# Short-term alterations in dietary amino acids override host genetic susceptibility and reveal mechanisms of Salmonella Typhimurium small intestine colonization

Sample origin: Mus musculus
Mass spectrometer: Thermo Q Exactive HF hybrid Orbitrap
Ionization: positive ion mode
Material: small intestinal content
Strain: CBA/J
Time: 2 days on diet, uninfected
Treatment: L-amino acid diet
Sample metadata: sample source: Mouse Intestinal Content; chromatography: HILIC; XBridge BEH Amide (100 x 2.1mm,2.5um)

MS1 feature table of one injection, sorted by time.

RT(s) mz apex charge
657 257.6709 5.2e5 2
657 498.2405 1.5e6 -
658 514.3347 1.0e6 1
658 245.1609 9.2e5 -
658 489.3143 8.5e5 1
658 443.2975 7.0e5 -
658 237.1577 4.4e5 -
658 162.0761 5.3e5 -
659 473.3080 6.8e5 1
659 74.0964 3.0e6 -
659 374.2509 5.0e5 -
659 331.2199 6.9e5 -
659 494.6229 4.9e5 3
659 741.4304 4.1e5 2
660 162.0761 5.7e5 -
661 166.1137 9.5e5 -
662 452.2138 4.8e5 -
662 129.1385 2.0e6 -
663 479.2772 9.7e5 2
663 404.2614 8.1e5 1
663 129.1386 1.9e6 -
663 167.0129 4.2e5 -
664 118.0862 9.0e5 -
664 470.2345 2.4e6 1
664 346.2447 2.2e6 1
664 413.2131 5.3e5 1
664 74.0964 3.1e6 -
664 493.2002 1.4e6 1
665 412.2301 6.4e5 1
665 417.2818 5.6e5 1
665 784.3625 4.7e5 3
665 452.2236 3.1e6 1
665 125.9862 2.3e6 -
665 275.2077 3.3e6 1
665 474.2056 9.0e5 1
665 152.1106 5.6e5 2
666 605.3614 5.0e5 1
666 84.9601 3.1e6 -
666 619.3771 5.9e5 1
666 90.5262 5.9e5 -
667 303.1844 1.4e6 2
667 310.1921 3.3e6 2
667 185.0234 1.9e6 -
667 112.1119 6.2e5 -
668 81.5211 1.1e6 -
669 129.9808 2.1e6 1
669 81.5210 1.3e6 -
669 129.9792 1.2e6 1
669 97.9915 9.9e5 -
670 185.0234 2.9e6 -
670 296.9706 2.5e6 1
670 171.0077 1.3e6 1
670 102.0339 7.4e5 -
670 208.0393 5.1e5 -
670 102.9703 4.9e5 -
670 604.7910 6.8e5 -
670 74.0964 3.0e6 -
670 273.9545 2.4e6 -
670 129.9808 2.3e6 -
670 232.9281 2.0e6 -
670 129.9792 1.3e6 -
670 362.8857 8.9e5 1
670 218.9105 6.7e5 -
670 70.0126 8.2e5 -
670 426.9284 3.8e5 -
671 185.0234 2.8e6 1
671 90.5262 2.3e6 -
671 474.8332 2.2e6 -
671 256.9473 8.8e5 -
671 88.9529 7.1e5 -
671 259.9367 6.6e5 -
671 81.5211 1.6e6 -
671 171.0057 6.5e5 -
671 515.8599 5.5e5 1
671 403.9124 4.8e5 -
671 99.5313 4.6e5 -
671 129.9811 2.4e6 1
672 129.1385 1.2e6 -
672 102.9703 4.1e5 -
672 509.1654 1.3e6 -
672 255.0862 5.6e5 -
673 70.0126 5.4e5 -
673 615.1441 4.2e5 2
673 147.1690 5.8e5 -
674 596.1707 1.1e6 2
674 74.0964 2.9e6 -
674 185.0235 2.0e6 -
674 90.5262 1.3e6 -
675 74.0964 2.8e6 -
676 74.0964 2.9e6 -
680 146.1653 3.6e6 -
680 74.0964 2.8e6 -
681 84.9602 3.5e6 -
684 167.0129 2.3e6 -
684 84.9601 2.1e6 -
684 493.2004 4.9e5 -
685 74.0964 2.7e6 -
685 146.1652 2.7e6 -
686 377.2757 4.1e5 -
687 74.0964 2.6e6 -
